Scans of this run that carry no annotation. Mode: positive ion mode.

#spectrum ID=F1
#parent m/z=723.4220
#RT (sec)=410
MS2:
83.0590 <6>
101.1143 <4>
104.1115 <5>
116.9659 <3>
144.0825 <7>
147.1070 <4>
173.0603 <5>
184.0738 <19>
217.0806 <6>
256.0236 <4>
260.1644 <4>
264.2736 <13>
269.8195 <5>
278.2931 <5>
302.7924 <4>
322.2587 <8>
325.2184 <4>
350.3440 <3>
372.9759 <4>
425.2741 <3>
439.2231 <4>
453.8491 <4>
464.3424 <4>
484.2942 <4>
503.5013 <4>
511.7729 <3>
532.0558 <3>
539.5139 <10>
577.3478 <6>
581.4164 <4>
652.3510 <3>
680.4891 <4>
720.5541 <4>
721.4860 <12>
721.6099 <6>
723.4200 <100>

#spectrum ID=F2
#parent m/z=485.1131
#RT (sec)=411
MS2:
119.9561 <17>
135.1153 <10>
156.0748 <9>
184.0698 <8>
185.9974 <10>
199.0541 <10>
212.9649 <10>
221.0760 <8>
226.0596 <9>
231.1037 <9>
240.2429 <8>
249.1830 <11>
257.1548 <10>
264.2704 <11>
269.1780 <8>
283.9256 <10>
284.2938 <7>
300.2601 <9>
302.0557 <8>
306.0150 <7>
310.1925 <9>
310.3129 <7>
315.1865 <8>
367.0999 <10>
388.1517 <9>
396.2482 <7>
410.3723 <19>
411.2182 <8>
411.3859 <12>
420.3529 <16>
421.2353 <9>
437.2767 <10>
456.2794 <8>
464.3543 <7>
466.3694 <11>
485.1116 <100>

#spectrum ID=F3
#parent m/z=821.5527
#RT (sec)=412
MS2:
86.0973 <5>
124.9992 <3>
184.0741 <100>
185.0762 <14>
264.2674 <3>
818.5343 <2>
821.5523 <18>

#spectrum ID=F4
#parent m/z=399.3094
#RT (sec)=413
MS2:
88.0375 <2>
98.0981 <3>
101.0418 <2>
119.9582 <2>
122.0665 <4>
142.0280 <2>
158.9929 <3>
163.0725 <3>
170.9142 <2>
171.0179 <3>
171.0694 <2>
181.0820 <2>
184.8833 <4>
186.8802 <3>
195.9760 <2>
205.1938 <2>
222.1230 <2>
240.9300 <2>
252.2700 <8>
257.2367 <3>
259.8854 <2>
268.9622 <2>
276.9252 <2>
289.0636 <3>
298.2759 <12>
298.7895 <2>
299.2752 <3>
306.3119 <2>
311.2968 <2>
329.9611 <2>
331.9532 <3>
333.2068 <2>
362.1464 <2>
381.3063 <3>
397.6843 <2>
399.3080 <100>

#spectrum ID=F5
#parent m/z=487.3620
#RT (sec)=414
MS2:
80.9476 <7>
90.9771 <15>
95.0868 <4>
107.0841 <3>
134.9596 <4>
189.1590 <3>
194.9634 <3>
230.9211 <3>
265.1047 <3>
282.2733 <3>
302.0728 <4>
303.8078 <4>
331.2301 <4>
350.2687 <3>
353.8886 <3>
354.2389 <3>
366.6880 <4>
385.9742 <4>
390.6978 <3>
397.3047 <3>
401.1786 <4>
402.6968 <4>
403.8713 <4>
413.3116 <4>
427.2308 <4>
433.2361 <4>
445.2097 <3>
445.3222 <4>
447.2454 <3>
448.4786 <3>
467.2162 <3>
483.0419 <3>
484.2303 <3>
484.3845 <4>
484.4612 <3>
487.3590 <100>

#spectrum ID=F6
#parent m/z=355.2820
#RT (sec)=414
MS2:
78.0063 <11>
80.9511 <17>
88.0758 <6>
90.9777 <6>
95.0862 <8>
97.0915 <6>
101.0431 <12>
101.0786 <6>
109.1054 <14>
111.1166 <11>
119.0586 <9>
123.0479 <7>
129.0746 <7>
131.0527 <7>
136.0822 <6>
137.0656 <9>
145.0799 <7>
148.0406 <6>
149.1351 <6>
157.1007 <6>
159.1181 <6>
161.1041 <11>
165.0914 <8>
180.1841 <6>
184.0199 <8>
185.0382 <7>
189.1621 <7>
200.1632 <6>
209.1265 <6>
220.1816 <7>
226.9641 <6>
271.0934 <6>
274.8750 <6>
284.3008 <6>
297.2615 <12>
355.2846 <100>

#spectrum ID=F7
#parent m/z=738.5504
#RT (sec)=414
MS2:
80.9484 <2>
90.9763 <1>
145.1241 <2>
164.0085 <1>
175.0960 <1>
184.0738 <4>
185.0750 <1>
226.9538 <1>
241.1510 <2>
255.0016 <1>
264.2656 <4>
265.0109 <1>
280.2981 <1>
301.2948 <1>
321.2685 <1>
330.9159 <1>
351.0878 <1>
359.0326 <1>
366.0647 <1>
433.2208 <1>
484.3228 <2>
507.1268 <1>
513.3307 <1>
555.5076 <1>
569.1829 <1>
576.4977 <1>
601.2498 <2>
691.5082 <1>
703.4672 <1>
708.7209 <1>
720.6110 <1>
735.3444 <1>
735.4888 <2>
735.6082 <1>
736.6506 <2>
738.5481 <100>

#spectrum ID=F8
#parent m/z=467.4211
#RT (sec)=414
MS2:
76.0449 <4>
96.0080 <4>
122.0275 <4>
139.0315 <4>
173.0384 <4>
181.0688 <5>
188.0329 <4>
190.1213 <11>
220.1698 <4>
237.1116 <6>
240.2430 <8>
280.2942 <12>
297.3100 <4>
299.0659 <4>
301.0639 <4>
322.3476 <100>
323.3495 <35>
326.3056 <82>
327.3099 <28>
328.3116 <9>
362.2618 <11>
368.3545 <12>
369.3576 <8>
375.3501 <6>
377.2857 <4>
393.2360 <7>
399.7941 <5>
404.3130 <13>
407.3019 <5>
417.1166 <5>
423.3651 <7>
425.3748 <7>
426.3854 <6>
429.2708 <4>
453.2849 <4>
467.4182 <16>

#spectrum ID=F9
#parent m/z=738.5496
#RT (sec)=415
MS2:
86.0974 <1>
145.1245 <1>
184.0728 <2>
264.2705 <1>
282.2844 <1>
289.2468 <1>
296.9852 <1>
484.3291 <2>
512.2997 <1>
538.4604 <1>
558.4838 <1>
576.4992 <1>
577.5012 <1>
679.4084 <1>
680.4190 <1>
734.6280 <1>
735.8752 <1>
736.6183 <1>
738.5495 <100>

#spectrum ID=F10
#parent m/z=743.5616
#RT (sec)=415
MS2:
101.0601 <2>
168.0655 <1>
182.1552 <1>
184.0779 <1>
200.9581 <1>
233.0762 <1>
248.1256 <1>
252.2729 <2>
254.0721 <1>
264.2678 <3>
342.1872 <1>
342.7855 <1>
355.9474 <1>
357.3092 <1>
420.9520 <1>
464.3812 <1>
473.2857 <1>
485.0666 <1>
491.3583 <1>
506.4878 <1>
512.3248 <1>
554.2569 <1>
563.1235 <1>
603.5334 <2>
623.4479 <1>
636.5179 <1>
670.4891 <1>
679.4100 <1>
679.6960 <2>
697.0740 <1>
721.7164 <1>
737.2851 <1>
739.5533 <35>
740.5547 <32>
741.5555 <4>
743.5645 <100>

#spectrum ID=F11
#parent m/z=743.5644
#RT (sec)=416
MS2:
145.1262 <1>
184.0739 <1>
186.0470 <1>
252.2638 <1>
264.2679 <1>
399.3304 <1>
484.3237 <1>
485.3448 <1>
501.3233 <1>
576.4866 <1>
577.4988 <1>
738.5263 <1>
739.5530 <22>
740.5535 <16>
740.6479 <1>
741.5657 <5>
743.5639 <100>

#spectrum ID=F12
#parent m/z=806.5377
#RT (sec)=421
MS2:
184.0746 <15>
414.2102 <3>
738.4261 <2>
738.5497 <100>
739.5488 <50>
740.5494 <14>
765.4898 <3>

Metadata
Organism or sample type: Actinomyces viscosus
Mass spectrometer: maXis
Material: bacterial culture
Strain: Actinomyces viscosus C505
Extract: methanol
Method: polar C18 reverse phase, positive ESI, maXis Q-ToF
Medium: fecal culture medium with bile salts
Time: 72 h anaerobic incubation
Study: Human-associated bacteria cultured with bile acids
